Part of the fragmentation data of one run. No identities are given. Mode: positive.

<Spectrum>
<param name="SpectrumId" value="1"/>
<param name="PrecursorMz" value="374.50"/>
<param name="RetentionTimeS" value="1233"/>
<mz_values>369.171 361.367 360.358 357.235 353.262 341.244 287.232 268.296 249.173 195.121 185.081 159.115 149.021 147.075 143.084 133.100 131.086 129.058 129.015 112.894 105.068 91.054</mz_values>
<intensity_values>155 283 1000 171 165 195 129 122 113 166 329 111 328 144 128 178 111 166 215 147 192 115</intensity_values>
</Spectrum>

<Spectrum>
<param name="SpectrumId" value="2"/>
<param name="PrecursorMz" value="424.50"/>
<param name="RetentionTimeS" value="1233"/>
<mz_values>415.241 404.239 403.234 369.302 365.195 361.224 330.167 329.160 273.098 269.140 260.157 259.155 257.074 217.035 213.076 186.086 185.081 157.014 139.003 129.018 111.008 85.028</mz_values>
<intensity_values>126 76 219 96 78 237 115 388 272 127 103 453 93 318 235 298 1000 438 414 694 93 175</intensity_values>
</Spectrum>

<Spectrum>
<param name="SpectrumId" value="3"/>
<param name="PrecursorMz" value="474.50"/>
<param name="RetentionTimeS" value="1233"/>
<mz_values>468.389 467.318 466.324 465.306 459.296 453.194 452.372 451.362 446.122 445.121 429.093 383.152 370.171 369.169 341.019 293.103 249.113 133.087 119.050 106.074 105.070 59.060</mz_values>
<intensity_values>500 116 281 133 105 122 181 404 110 231 150 172 112 365 253 118 229 124 320 130 1000 130</intensity_values>
</Spectrum>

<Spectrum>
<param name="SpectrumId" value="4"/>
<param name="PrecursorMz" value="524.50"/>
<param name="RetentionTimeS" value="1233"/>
<mz_values>521.377 520.371 513.415 512.414 510.386 508.372 506.359 506.249 495.384 491.227 490.229 489.225 383.146 370.171 369.167 281.050 249.111 185.075 184.073 119.048 105.068 104.106</mz_values>
<intensity_values>84 208 72 256 259 106 84 75 114 150 529 1000 84 73 280 139 334 92 733 114 883 139</intensity_values>
</Spectrum>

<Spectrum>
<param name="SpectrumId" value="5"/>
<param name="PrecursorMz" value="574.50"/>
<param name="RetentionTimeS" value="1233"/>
<mz_values>570.448 569.427 569.294 563.328 562.323 561.380 560.364 558.416 557.443 556.440 556.170 551.625 550.623 550.376 539.414 517.268 503.253 501.300 184.071 177.111 133.084 104.105</mz_values>
<intensity_values>268 145 119 410 823 285 619 170 294 1000 132 247 690 137 315 264 121 155 264 131 123 142</intensity_values>
</Spectrum>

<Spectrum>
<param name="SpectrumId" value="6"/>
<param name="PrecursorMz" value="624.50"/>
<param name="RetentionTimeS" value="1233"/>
<mz_values>622.392 621.399 618.366 615.490 614.483 613.183 612.171 611.356 611.182 610.184 609.439 602.462 601.468 600.465 576.340 357.067 356.066 355.068 281.053 266.996 221.086 184.072</mz_values>
<intensity_values>214 613 135 128 299 277 651 110 656 1000 214 127 155 420 155 154 217 822 125 124 126 158</intensity_values>
</Spectrum>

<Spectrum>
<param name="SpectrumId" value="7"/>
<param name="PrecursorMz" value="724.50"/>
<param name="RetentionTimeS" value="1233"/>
<mz_values>722.496 719.575 718.563 717.580 716.531 715.571 714.483 711.464 706.549 706.396 705.577 704.577 703.577 702.548 701.561 682.467 628.499 576.340 441.189 425.210 185.078 184.073</mz_values>
<intensity_values>34 81 84 49 34 42 79 43 82 42 162 532 1000 47 68 42 38 48 42 103 74 907</intensity_values>
</Spectrum>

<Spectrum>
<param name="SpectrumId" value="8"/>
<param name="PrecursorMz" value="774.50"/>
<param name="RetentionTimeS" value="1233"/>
<mz_values>772.579 770.584 769.583 768.571 767.525 763.598 762.583 761.587 760.584 760.237 759.574 759.217 758.566 758.230 757.559 756.554 754.543 739.465 441.190 425.214 185.075 184.073</mz_values>
<intensity_values>83 76 93 168 59 42 182 515 1000 40 112 36 251 65 205 379 62 37 46 78 84 799</intensity_values>
</Spectrum>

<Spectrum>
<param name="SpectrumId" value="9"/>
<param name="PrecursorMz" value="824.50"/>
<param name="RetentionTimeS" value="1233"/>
<mz_values>822.531 821.529 820.527 818.509 813.623 812.605 811.601 811.516 810.599 809.581 808.577 807.570 806.564 804.548 800.557 785.448 443.187 442.189 441.186 426.212 425.212 184.072</mz_values>
<intensity_values>55 35 96 80 43 190 310 44 465 78 273 572 1000 42 52 40 79 156 506 73 257 424</intensity_values>
</Spectrum>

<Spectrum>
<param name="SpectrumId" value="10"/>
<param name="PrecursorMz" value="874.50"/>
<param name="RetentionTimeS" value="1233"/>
<mz_values>872.557 867.495 866.511 864.574 864.516 862.529 859.551 858.575 858.523 855.550 850.555 804.580 798.527 734.365 708.473 642.468 627.548 603.539 600.509 599.507 586.491 576.342</mz_values>
<intensity_values>762 471 554 432 472 772 448 469 408 1000 589 493 393 413 407 545 504 617 699 922 506 735</intensity_values>
</Spectrum>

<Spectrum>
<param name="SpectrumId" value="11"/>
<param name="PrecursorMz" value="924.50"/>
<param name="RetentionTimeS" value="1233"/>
<mz_values>922.651 921.992 909.463 909.291 907.249 906.684 904.497 902.492 900.571 752.328 741.526 694.375 628.541 627.531 576.336 529.185 528.533 528.179 527.180 506.253 489.224 428.372</mz_values>
<intensity_values>73 93 59 59 65 78 89 99 56 61 59 57 56 103 114 123 62 398 1000 87 159 143</intensity_values>
</Spectrum>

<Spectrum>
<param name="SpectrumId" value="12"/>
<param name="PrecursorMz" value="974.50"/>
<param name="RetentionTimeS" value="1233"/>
<mz_values>968.560 967.681 966.697 965.496 960.580 959.705 958.133 952.613 914.195 902.183 844.515 808.297 794.345 741.532 698.381 674.405 576.341 562.312 507.266 506.254 490.229 489.224</mz_values>
<intensity_values>122 255 184 203 121 183 244 141 119 128 171 196 111 213 183 172 308 108 141 430 233 1000</intensity_values>
</Spectrum>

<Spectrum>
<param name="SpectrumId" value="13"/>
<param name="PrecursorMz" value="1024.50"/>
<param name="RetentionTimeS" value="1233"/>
<mz_values>1022.377 1020.321 1019.413 1017.881 1017.415 1015.384 1014.395 1011.732 1010.069 928.209 694.377 678.399 578.349 576.336 562.326 561.367 538.384 529.178 528.180 527.180 524.365 517.279</mz_values>
<intensity_values>121 114 107 99 241 135 113 112 112 128 88 104 96 263 90 132 196 262 334 1000 87 101</intensity_values>
</Spectrum>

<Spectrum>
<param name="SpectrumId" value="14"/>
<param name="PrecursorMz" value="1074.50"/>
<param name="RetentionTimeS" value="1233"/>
<mz_values>1071.841 1071.328 1070.164 1067.121 1064.300 1061.745 1054.835 1054.752 1054.711 1053.684 1052.387 990.120 972.127 956.163 954.226 916.241 820.539 798.546 794.525 741.521 576.345 562.335</mz_values>
<intensity_values>487 515 514 578 321 576 511 383 958 957 417 468 710 486 546 417 680 530 554 486 1000 422</intensity_values>
</Spectrum>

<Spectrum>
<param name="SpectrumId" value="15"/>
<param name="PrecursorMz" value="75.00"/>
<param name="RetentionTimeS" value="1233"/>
<mz_values>72.082 72.044 70.063 69.046 68.050 67.052 65.039 61.034 60.052 59.050 57.055 57.038 56.051 55.053 53.039 53.002 51.021</mz_values>
<intensity_values>31 13 41 103 13 10 33 78 66 1000 27 22 29 19 28 129 22</intensity_values>
</Spectrum>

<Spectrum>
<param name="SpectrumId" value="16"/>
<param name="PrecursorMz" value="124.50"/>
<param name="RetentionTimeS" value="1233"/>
<mz_values>121.082 121.028 120.052 119.090 118.087 109.010 107.070 103.056 93.059 91.054 79.054 77.040 73.066 72.082 70.066 67.054 65.039 61.031 59.073 59.049 58.065 51.022</mz_values>
<intensity_values>82 305 104 83 1000 67 63 59 67 109 59 120 136 78 77 76 324 59 186 531 417 56</intensity_values>
</Spectrum>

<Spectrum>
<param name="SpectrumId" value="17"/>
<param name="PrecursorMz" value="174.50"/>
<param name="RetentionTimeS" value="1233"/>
<mz_values>172.101 171.147 170.096 169.087 166.079 163.124 163.040 162.115 159.158 158.153 158.101 156.082 149.023 135.102 135.043 133.065 130.068 121.027 112.897 105.070 102.091 91.057</mz_values>
<intensity_values>138 85 97 82 93 146 131 157 83 1000 176 81 450 84 168 113 85 82 94 89 106 80</intensity_values>
</Spectrum>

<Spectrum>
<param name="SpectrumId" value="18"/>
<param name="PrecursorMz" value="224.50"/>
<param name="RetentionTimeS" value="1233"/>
<mz_values>220.182 219.169 218.106 217.106 214.088 209.152 207.164 206.159 205.159 203.143 177.054 159.067 149.021 145.100 133.102 129.070 121.028 119.085 117.061 112.895 105.072 77.039</mz_values>
<intensity_values>163 202 102 247 114 146 187 138 582 100 147 245 1000 122 127 214 150 123 100 157 107 102</intensity_values>
</Spectrum>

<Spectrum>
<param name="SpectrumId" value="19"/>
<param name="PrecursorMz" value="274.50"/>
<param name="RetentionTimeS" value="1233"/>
<mz_values>270.277 267.199 261.219 256.297 255.173 251.194 243.210 205.083 201.041 187.149 150.026 149.022 137.130 135.117 133.098 123.115 121.028 109.099 95.084 81.069 67.053 57.069</mz_values>
<intensity_values>38 26 37 77 18 15 23 68 22 17 127 1000 15 15 16 20 37 22 55 53 36 36</intensity_values>
</Spectrum>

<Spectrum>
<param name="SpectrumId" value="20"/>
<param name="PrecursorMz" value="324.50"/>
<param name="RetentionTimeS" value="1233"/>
<mz_values>319.300 317.250 317.121 310.226 309.224 304.302 293.253 291.214 267.212 185.087 183.115 173.132 171.118 159.120 147.118 147.082 145.100 143.086 133.100 131.084 129.069 117.068</mz_values>
<intensity_values>276 335 198 329 1000 316 325 392 410 221 183 217 258 302 224 369 302 219 285 360 202 255</intensity_values>
</Spectrum>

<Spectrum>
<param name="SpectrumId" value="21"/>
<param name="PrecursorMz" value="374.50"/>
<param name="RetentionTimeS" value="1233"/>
<mz_values>371.250 369.168 367.243 364.256 363.310 361.365 360.362 357.235 341.252 268.297 259.153 201.153 195.123 185.082 149.024 147.079 133.098 131.085 129.065 129.018 105.070 91.055</mz_values>
<intensity_values>122 98 103 123 136 187 1000 130 190 123 160 134 150 260 276 137 119 127 131 173 114 113</intensity_values>
</Spectrum>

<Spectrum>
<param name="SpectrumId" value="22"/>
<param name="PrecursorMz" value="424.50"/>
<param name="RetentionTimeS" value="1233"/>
<mz_values>415.240 403.232 369.298 365.191 361.223 330.164 329.159 273.097 269.138 260.158 259.154 257.070 217.034 213.075 186.084 185.080 157.013 139.002 130.020 129.017 111.007 85.027</mz_values>
<intensity_values>152 295 118 89 257 95 429 307 116 86 493 108 292 265 129 1000 433 469 84 786 110 175</intensity_values>
</Spectrum>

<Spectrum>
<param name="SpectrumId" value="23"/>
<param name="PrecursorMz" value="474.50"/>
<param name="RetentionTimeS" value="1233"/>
<mz_values>469.384 468.386 467.296 466.326 465.370 459.302 453.197 452.361 451.362 445.121 429.086 419.239 383.147 369.163 341.017 283.172 249.111 133.083 119.047 105.068 89.059 59.059</mz_values>
<intensity_values>136 354 66 208 75 84 68 118 445 210 162 68 84 168 181 82 169 113 230 1000 72 91</intensity_values>
</Spectrum>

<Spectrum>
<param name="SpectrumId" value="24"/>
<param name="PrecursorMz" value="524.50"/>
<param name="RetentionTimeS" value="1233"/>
<mz_values>521.375 520.370 513.414 512.415 511.390 510.388 508.369 506.356 506.255 495.388 491.228 490.228 489.225 383.146 369.167 281.050 249.112 185.076 184.073 119.047 105.068 104.105</mz_values>
<intensity_values>76 146 79 227 84 218 93 86 73 126 141 480 1000 76 264 164 310 101 636 110 428 190</intensity_values>
</Spectrum>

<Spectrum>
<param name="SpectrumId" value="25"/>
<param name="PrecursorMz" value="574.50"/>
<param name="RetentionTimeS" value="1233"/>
<mz_values>571.449 570.455 569.434 567.448 563.321 562.319 561.370 560.367 558.451 557.439 556.440 551.624 550.627 550.388 539.413 518.270 517.267 503.251 501.289 184.072 133.086 104.105</mz_values>
<intensity_values>123 335 208 129 242 862 351 606 134 390 1000 258 493 161 255 126 418 163 136 263 163 282</intensity_values>
</Spectrum>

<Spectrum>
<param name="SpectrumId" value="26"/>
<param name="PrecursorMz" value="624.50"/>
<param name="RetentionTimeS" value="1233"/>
<mz_values>622.399 621.399 618.393 615.493 614.488 613.187 612.177 611.445 611.191 610.183 609.453 606.452 601.479 600.469 597.436 400.991 357.071 356.074 355.073 281.054 267.000 221.084</mz_values>
<intensity_values>149 389 117 134 134 171 545 131 501 1000 170 107 236 265 104 104 137 217 580 125 109 188</intensity_values>
</Spectrum>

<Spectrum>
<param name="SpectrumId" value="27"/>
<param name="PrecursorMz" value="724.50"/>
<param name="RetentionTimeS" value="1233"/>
<mz_values>722.502 719.569 717.579 716.564 715.574 711.379 709.444 707.489 706.539 705.577 704.578 703.575 702.529 701.533 701.396 682.450 666.471 576.348 441.186 425.218 185.078 184.073</mz_values>
<intensity_values>37 88 40 38 49 43 52 37 68 134 457 878 62 36 37 69 43 60 58 64 80 1000</intensity_values>
</Spectrum>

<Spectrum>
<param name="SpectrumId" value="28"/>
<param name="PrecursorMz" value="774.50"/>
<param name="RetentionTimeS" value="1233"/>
<mz_values>772.576 770.589 769.583 768.581 768.513 767.515 766.542 764.544 763.596 762.585 761.588 760.584 759.570 759.212 758.560 758.211 757.554 756.552 754.538 425.214 185.076 184.073</mz_values>
<intensity_values>81 72 111 156 30 47 51 34 31 167 449 1000 185 47 294 53 193 412 41 55 78 743</intensity_values>
</Spectrum>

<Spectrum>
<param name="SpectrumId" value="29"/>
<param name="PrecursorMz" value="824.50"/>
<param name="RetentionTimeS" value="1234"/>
<mz_values>822.541 820.521 818.517 813.628 813.543 812.605 811.601 810.595 809.582 808.579 807.569 807.426 806.566 805.560 804.552 800.551 442.188 441.189 426.215 425.212 185.074 184.072</mz_values>
<intensity_values>52 81 60 47 33 184 292 459 88 223 519 38 1000 34 58 44 67 299 40 161 30 399</intensity_values>
</Spectrum>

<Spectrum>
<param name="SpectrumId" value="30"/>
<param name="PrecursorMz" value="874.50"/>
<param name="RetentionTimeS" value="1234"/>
<mz_values>867.544 865.601 864.639 864.518 859.584 858.496 857.525 856.565 855.539 854.377 850.574 799.524 765.479 736.378 658.424 628.510 604.489 600.501 599.500 584.494 576.328 527.188</mz_values>
<intensity_values>298 355 327 610 415 521 325 519 310 400 517 486 379 524 272 328 396 645 1000 380 426 465</intensity_values>
</Spectrum>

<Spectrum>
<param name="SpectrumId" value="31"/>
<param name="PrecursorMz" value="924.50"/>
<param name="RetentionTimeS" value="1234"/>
<mz_values>922.658 921.999 920.492 905.644 904.582 903.527 887.565 872.249 844.539 796.306 768.311 741.522 628.539 627.523 576.350 529.184 528.182 527.181 506.258 489.237 441.191 428.369</mz_values>
<intensity_values>75 97 60 120 81 60 65 64 61 76 104 108 104 115 72 73 260 1000 74 108 109 95</intensity_values>
</Spectrum>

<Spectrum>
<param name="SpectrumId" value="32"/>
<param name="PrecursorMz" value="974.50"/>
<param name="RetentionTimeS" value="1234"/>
<mz_values>972.909 968.158 967.676 966.697 964.469 962.131 960.132 959.416 958.176 955.684 932.155 898.211 886.226 844.514 824.567 766.308 690.401 678.378 576.350 506.246 490.217 489.233</mz_values>
<intensity_values>474 525 552 448 500 1000 974 764 498 470 545 612 452 616 388 447 444 531 592 556 584 941</intensity_values>
</Spectrum>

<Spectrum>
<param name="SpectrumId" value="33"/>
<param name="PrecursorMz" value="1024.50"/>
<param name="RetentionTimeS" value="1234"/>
<mz_values>1021.456 1017.533 1017.385 1016.664 1016.396 1015.645 1015.588 1015.440 1010.730 1009.759 1009.571 1007.562 1006.017 1002.359 960.199 956.143 576.352 562.323 538.381 529.178 528.185 527.181</mz_values>
<intensity_values>150 150 189 175 264 151 163 175 214 174 188 224 301 174 194 170 228 149 210 153 200 1000</intensity_values>
</Spectrum>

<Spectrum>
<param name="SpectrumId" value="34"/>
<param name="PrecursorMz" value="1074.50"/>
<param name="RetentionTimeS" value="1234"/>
<mz_values>1071.106 1070.741 1066.854 1066.328 1063.575 1059.914 1057.648 1054.724 1053.772 1051.380 944.176 930.251 924.157 912.201 844.521 799.524 798.550 741.534 577.357 576.344 562.318 441.177</mz_values>
<intensity_values>524 237 332 358 214 285 236 214 285 329 267 468 220 306 254 516 330 316 315 1000 242 199</intensity_values>
</Spectrum>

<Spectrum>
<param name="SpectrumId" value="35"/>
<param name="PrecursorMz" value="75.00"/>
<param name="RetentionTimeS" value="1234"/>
<mz_values>72.045 70.066 69.045 65.040 63.999 61.029 60.082 60.052 59.050 58.067 58.055 57.057 56.054 54.004 53.042 53.003 52.032</mz_values>
<intensity_values>13 30 60 32 39 68 26 76 1000 12 21 36 27 26 37 153 20</intensity_values>
</Spectrum>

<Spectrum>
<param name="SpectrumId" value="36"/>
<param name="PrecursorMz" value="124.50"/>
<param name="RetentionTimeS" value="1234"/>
<mz_values>122.098 121.089 121.028 120.082 118.086 115.055 109.076 108.080 107.071 105.069 93.061 91.055 80.050 77.039 73.064 72.079 65.039 61.032 59.071 59.049 58.065 55.053</mz_values>
<intensity_values>105 76 258 72 1000 204 81 95 89 84 83 124 73 156 189 158 305 87 184 767 412 87</intensity_values>
</Spectrum>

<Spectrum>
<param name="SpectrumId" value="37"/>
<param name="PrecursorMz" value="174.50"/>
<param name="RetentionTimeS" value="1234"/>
<mz_values>171.125 171.101 170.096 165.099 162.114 161.092 159.155 158.154 158.102 152.060 149.023 135.042 127.061 107.050 105.071 102.091 91.052 79.053 77.038 73.064 65.038 57.069</mz_values>
<intensity_values>116 103 83 91 161 167 84 1000 101 107 366 118 75 79 89 98 104 76 100 96 85 122</intensity_values>
</Spectrum>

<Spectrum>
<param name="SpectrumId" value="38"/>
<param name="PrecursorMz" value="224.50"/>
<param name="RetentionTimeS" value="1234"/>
<mz_values>221.188 220.179 219.172 217.159 217.107 206.162 205.157 203.144 177.131 177.056 159.066 157.094 149.021 147.114 145.100 141.000 129.068 121.027 119.083 112.895 91.053 81.068</mz_values>
<intensity_values>147 251 256 190 225 200 770 156 221 194 193 162 1000 239 224 233 385 157 163 184 171 152</intensity_values>
</Spectrum>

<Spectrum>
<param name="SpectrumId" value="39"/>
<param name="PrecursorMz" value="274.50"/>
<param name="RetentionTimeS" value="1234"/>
<mz_values>270.280 269.245 261.219 256.298 255.169 252.176 243.210 206.087 205.085 201.047 197.122 173.131 150.025 149.021 123.115 121.026 109.098 95.084 81.069 67.053 60.079 57.068</mz_values>
<intensity_values>56 14 38 87 14 15 19 14 73 25 16 13 127 1000 15 41 15 30 36 29 14 30</intensity_values>
</Spectrum>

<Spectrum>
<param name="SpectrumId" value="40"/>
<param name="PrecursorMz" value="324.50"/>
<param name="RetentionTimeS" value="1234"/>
<mz_values>319.297 318.257 317.253 317.118 310.227 309.225 304.302 301.140 293.252 291.213 267.215 199.152 183.116 171.119 159.116 147.082 145.102 131.087 129.071 117.071 112.897 91.054</mz_values>
<intensity_values>398 218 354 187 236 1000 297 196 232 301 274 194 199 263 340 339 262 415 202 240 225 185</intensity_values>
</Spectrum>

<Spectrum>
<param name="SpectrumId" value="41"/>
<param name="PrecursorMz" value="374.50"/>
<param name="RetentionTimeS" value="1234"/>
<mz_values>368.390 368.314 363.322 361.366 360.365 341.262 268.303 259.159 201.152 185.084 183.120 159.116 149.024 147.081 145.103 133.101 131.087 129.060 129.020 112.897 105.071 91.056</mz_values>
<intensity_values>92 92 119 317 1000 128 149 94 100 196 106 100 278 117 89 137 142 164 99 112 109 121</intensity_values>
</Spectrum>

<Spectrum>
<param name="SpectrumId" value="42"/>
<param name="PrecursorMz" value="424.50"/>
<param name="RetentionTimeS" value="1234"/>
<mz_values>415.239 407.334 404.236 403.233 369.298 361.222 330.162 329.159 273.097 269.137 260.156 259.154 257.073 217.034 213.076 186.085 185.081 157.013 139.003 129.018 111.007 85.027</mz_values>
<intensity_values>163 106 78 313 112 275 116 486 306 127 83 479 94 334 244 199 1000 442 415 754 94 196</intensity_values>
</Spectrum>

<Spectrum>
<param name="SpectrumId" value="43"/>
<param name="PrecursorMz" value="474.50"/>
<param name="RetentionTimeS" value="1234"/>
<mz_values>469.391 468.389 466.319 465.302 459.286 453.200 452.361 451.360 446.118 445.115 429.089 383.149 369.169 363.174 341.011 293.101 283.174 249.112 133.084 119.048 106.072 105.068</mz_values>
<intensity_values>125 495 200 110 116 100 205 478 139 253 109 96 203 82 208 86 79 151 124 215 94 1000</intensity_values>
</Spectrum>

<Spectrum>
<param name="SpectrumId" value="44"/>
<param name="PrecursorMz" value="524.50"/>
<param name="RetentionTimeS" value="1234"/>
<mz_values>521.375 520.370 513.417 512.412 511.393 510.390 509.379 508.369 506.355 495.388 491.234 490.229 489.225 383.148 369.169 281.051 249.112 185.078 184.073 119.048 105.068 104.106</mz_values>
<intensity_values>103 251 76 249 96 228 59 106 90 134 113 432 1000 87 190 161 288 114 805 96 354 255</intensity_values>
</Spectrum>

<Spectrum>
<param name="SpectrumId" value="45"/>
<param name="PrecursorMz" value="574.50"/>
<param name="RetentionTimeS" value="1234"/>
<mz_values>572.341 571.463 570.455 569.440 564.399 563.334 562.432 562.328 561.380 560.373 558.396 557.448 556.445 551.635 550.634 540.412 539.413 517.275 503.260 501.295 184.076 104.108</mz_values>
<intensity_values>170 161 405 242 199 292 181 804 279 798 176 375 1000 318 615 191 507 441 228 180 229 243</intensity_values>
</Spectrum>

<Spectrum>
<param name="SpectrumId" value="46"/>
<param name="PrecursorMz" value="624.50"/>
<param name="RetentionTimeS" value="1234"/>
<mz_values>621.395 620.401 618.401 614.475 613.182 612.181 611.186 610.183 609.464 607.464 606.453 605.429 604.422 602.398 601.467 600.466 357.067 356.071 355.069 281.049 266.998 221.084</mz_values>
<intensity_values>302 141 124 150 240 422 717 1000 130 113 110 110 160 133 171 148 160 242 619 134 146 185</intensity_values>
</Spectrum>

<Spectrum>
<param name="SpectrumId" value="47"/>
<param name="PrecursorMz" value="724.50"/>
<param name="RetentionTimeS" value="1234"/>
<mz_values>722.493 720.575 719.574 718.582 718.506 717.577 716.548 715.566 712.453 711.378 709.458 706.550 705.573 704.574 703.570 702.542 701.552 682.457 576.349 425.215 185.075 184.072</mz_values>
<intensity_values>40 38 40 41 31 36 56 38 44 38 33 70 129 507 1000 63 71 42 48 78 78 952</intensity_values>
</Spectrum>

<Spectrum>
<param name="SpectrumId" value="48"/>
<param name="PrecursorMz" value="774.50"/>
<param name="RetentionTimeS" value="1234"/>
<mz_values>772.585 770.579 769.580 768.579 767.541 763.601 762.593 761.590 760.584 759.579 758.566 758.224 757.560 756.556 755.549 754.538 441.188 425.219 298.347 284.331 185.075 184.074</mz_values>
<intensity_values>118 71 115 156 36 35 197 550 1000 145 271 57 215 450 56 66 68 81 40 63 88 825</intensity_values>
</Spectrum>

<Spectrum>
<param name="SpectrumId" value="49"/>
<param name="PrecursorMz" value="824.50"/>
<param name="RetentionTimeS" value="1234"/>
<mz_values>822.541 821.528 820.520 819.503 818.504 814.612 813.605 812.605 811.609 810.600 809.582 808.573 807.572 806.568 805.558 804.566 443.190 442.189 441.188 426.212 425.214 184.072</mz_values>
<intensity_values>76 51 94 50 75 39 59 168 215 416 59 232 490 1000 45 66 37 96 302 38 163 402</intensity_values>
</Spectrum>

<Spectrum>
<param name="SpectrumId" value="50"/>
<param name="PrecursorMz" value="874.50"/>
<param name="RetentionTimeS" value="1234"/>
<mz_values>872.500 868.650 859.521 858.566 856.567 855.561 854.559 853.579 851.599 820.350 798.537 660.441 645.574 627.536 603.545 602.481 600.509 599.510 576.340 562.334 528.181 453.185</mz_values>
<intensity_values>380 340 623 298 717 324 242 351 391 316 496 309 247 255 248 329 329 1000 434 482 362 304</intensity_values>
</Spectrum>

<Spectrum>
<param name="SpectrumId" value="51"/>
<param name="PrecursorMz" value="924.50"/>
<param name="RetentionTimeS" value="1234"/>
<mz_values>922.640 922.008 916.054 910.502 907.610 907.261 904.604 902.486 900.662 823.335 812.238 692.377 664.417 660.448 627.546 576.336 562.341 529.182 528.184 527.175 489.223 428.377</mz_values>
<intensity_values>182 150 110 141 140 93 92 162 105 101 91 96 90 90 113 130 91 148 284 1000 133 179</intensity_values>
</Spectrum>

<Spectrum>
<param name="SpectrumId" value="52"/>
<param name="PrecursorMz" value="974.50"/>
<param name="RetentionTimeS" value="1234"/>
<mz_values>972.158 966.676 964.362 964.151 962.130 960.145 959.058 958.435 958.149 956.095 954.600 946.200 928.181 900.235 846.254 694.369 588.504 576.346 506.260 490.234 489.229 470.568</mz_values>
<intensity_values>311 426 310 425 386 425 347 350 501 539 346 345 341 299 329 346 365 602 437 362 1000 327</intensity_values>
</Spectrum>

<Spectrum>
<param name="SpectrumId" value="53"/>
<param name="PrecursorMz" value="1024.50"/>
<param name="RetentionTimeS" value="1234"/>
<mz_values>1021.758 1019.066 1017.674 1017.160 1016.710 1010.709 1009.074 1004.374 1002.128 950.201 932.216 845.519 820.538 798.526 768.518 741.522 576.357 562.322 538.389 529.187 528.188 527.189</mz_values>
<intensity_values>428 287 599 427 430 526 378 330 356 413 408 370 322 296 289 326 919 373 330 378 672 1000</intensity_values>
</Spectrum>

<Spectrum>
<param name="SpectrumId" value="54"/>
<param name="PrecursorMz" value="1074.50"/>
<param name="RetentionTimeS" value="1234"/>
<mz_values>1072.767 1070.741 1064.326 1063.819 1063.244 1062.091 1061.793 1057.503 1053.055 1052.779 1052.283 1050.793 962.178 960.153 924.218 851.644 848.556 741.517 702.375 576.338 562.336 112.897</mz_values>
<intensity_values>277 417 276 621 276 551 590 344 274 411 617 617 297 458 321 617 308 814 336 1000 504 271</intensity_values>
</Spectrum>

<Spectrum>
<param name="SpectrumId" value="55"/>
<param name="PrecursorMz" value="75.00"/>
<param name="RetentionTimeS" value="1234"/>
<mz_values>73.064 72.079 72.042 70.062 69.043 67.054 65.039 61.028 61.010 60.080 60.051 59.049 58.869 57.060 57.037 56.052 55.054 54.002 53.037 53.002 51.023 50.014</mz_values>
<intensity_values>19 16 14 25 105 27 24 58 13 38 94 1000 15 68 17 12 24 20 16 133 43 29</intensity_values>
</Spectrum>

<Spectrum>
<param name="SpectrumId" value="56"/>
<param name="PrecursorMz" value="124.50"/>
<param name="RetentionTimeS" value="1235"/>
<mz_values>122.096 121.027 119.088 118.084 115.053 109.007 107.068 106.065 100.074 93.051 92.050 91.053 80.049 73.063 72.080 70.064 65.037 60.051 59.072 59.048 58.064 55.054</mz_values>
<intensity_values>108 296 197 1000 148 98 122 79 81 122 78 124 80 226 128 95 326 157 236 728 449 78</intensity_values>
</Spectrum>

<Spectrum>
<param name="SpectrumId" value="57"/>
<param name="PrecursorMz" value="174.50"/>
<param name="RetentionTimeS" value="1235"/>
<mz_values>172.107 170.097 168.079 163.119 163.037 162.112 159.158 158.153 158.098 157.092 156.083 150.028 149.022 135.099 135.043 133.065 120.082 102.091 93.067 91.053 77.038 57.070</mz_values>
<intensity_values>114 102 83 85 130 125 127 1000 97 106 125 96 454 130 176 124 88 174 118 92 84 88</intensity_values>
</Spectrum>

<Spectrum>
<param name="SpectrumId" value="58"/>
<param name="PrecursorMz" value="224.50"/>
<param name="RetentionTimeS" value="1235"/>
<mz_values>221.178 220.182 219.176 217.106 207.166 206.160 205.157 203.142 159.065 155.082 149.023 147.076 145.105 140.998 135.119 133.101 129.069 121.103 119.086 112.894 79.056 55.054</mz_values>
<intensity_values>117 187 117 200 216 107 730 113 177 153 1000 93 137 120 155 105 149 90 94 136 90 87</intensity_values>
</Spectrum>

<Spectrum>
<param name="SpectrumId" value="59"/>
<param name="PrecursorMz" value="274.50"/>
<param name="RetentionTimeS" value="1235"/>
<mz_values>270.282 261.222 256.298 255.185 251.203 243.210 206.090 205.085 201.047 150.027 149.024 133.097 131.084 123.116 121.030 112.895 109.100 95.085 81.069 67.053 60.080 57.070</mz_values>
<intensity_values>25 21 66 12 13 13 12 74 20 105 1000 22 11 13 32 12 11 28 21 20 13 35</intensity_values>
</Spectrum>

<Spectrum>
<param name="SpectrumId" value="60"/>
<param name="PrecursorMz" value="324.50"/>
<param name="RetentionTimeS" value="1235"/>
<mz_values>319.300 317.250 317.121 309.222 307.248 304.302 301.292 293.248 201.159 199.148 183.116 159.115 157.102 147.082 145.101 133.098 131.086 129.071 119.085 117.070 112.895 81.070</mz_values>
<intensity_values>446 521 334 1000 245 292 220 275 221 222 287 254 239 285 273 312 398 207 327 235 204 229</intensity_values>
</Spectrum>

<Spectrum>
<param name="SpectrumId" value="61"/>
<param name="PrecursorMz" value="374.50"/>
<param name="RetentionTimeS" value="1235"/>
<mz_values>371.250 368.383 367.242 363.302 361.363 360.361 357.241 341.260 341.095 287.236 268.297 201.146 185.080 149.024 147.075 145.102 133.096 131.084 129.059 112.895 105.068 91.053</mz_values>
<intensity_values>94 82 82 130 245 1000 183 128 87 83 198 113 211 272 102 81 85 188 177 93 114 101</intensity_values>
</Spectrum>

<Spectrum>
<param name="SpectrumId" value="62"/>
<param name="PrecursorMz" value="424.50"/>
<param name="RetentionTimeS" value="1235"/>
<mz_values>415.238 407.337 404.234 403.232 369.301 365.194 361.222 330.163 329.159 273.097 269.137 259.154 257.069 217.034 213.076 186.084 185.080 157.011 139.002 129.017 111.007 85.028</mz_values>
<intensity_values>165 180 130 287 106 84 273 150 514 303 129 445 139 278 257 149 1000 411 454 803 99 242</intensity_values>
</Spectrum>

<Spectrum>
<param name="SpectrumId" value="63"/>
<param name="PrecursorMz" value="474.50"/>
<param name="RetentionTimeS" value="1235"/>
<mz_values>469.393 468.386 453.201 452.365 451.360 445.119 429.092 369.173 363.171 341.021 307.112 283.176 251.045 249.110 184.075 177.110 133.086 119.049 112.895 105.068 89.059 59.059</mz_values>
<intensity_values>349 868 177 238 1000 179 219 145 301 219 151 192 160 269 130 141 164 226 142 975 150 275</intensity_values>
</Spectrum>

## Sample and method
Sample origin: Homo sapiens
MS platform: TripleTOF 5600+
Study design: Serum metabolomics of patients with non-alcoholic steatohepatitis (NASH) and patients with hepatocellular carcinoma arising on a NASH background (NASH-HCC). The study looks for metabolites and pathways that separate the two groups.
Clinical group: NASH without carcinoma
Method: SWATH positive mode
Material: serum
Dataset: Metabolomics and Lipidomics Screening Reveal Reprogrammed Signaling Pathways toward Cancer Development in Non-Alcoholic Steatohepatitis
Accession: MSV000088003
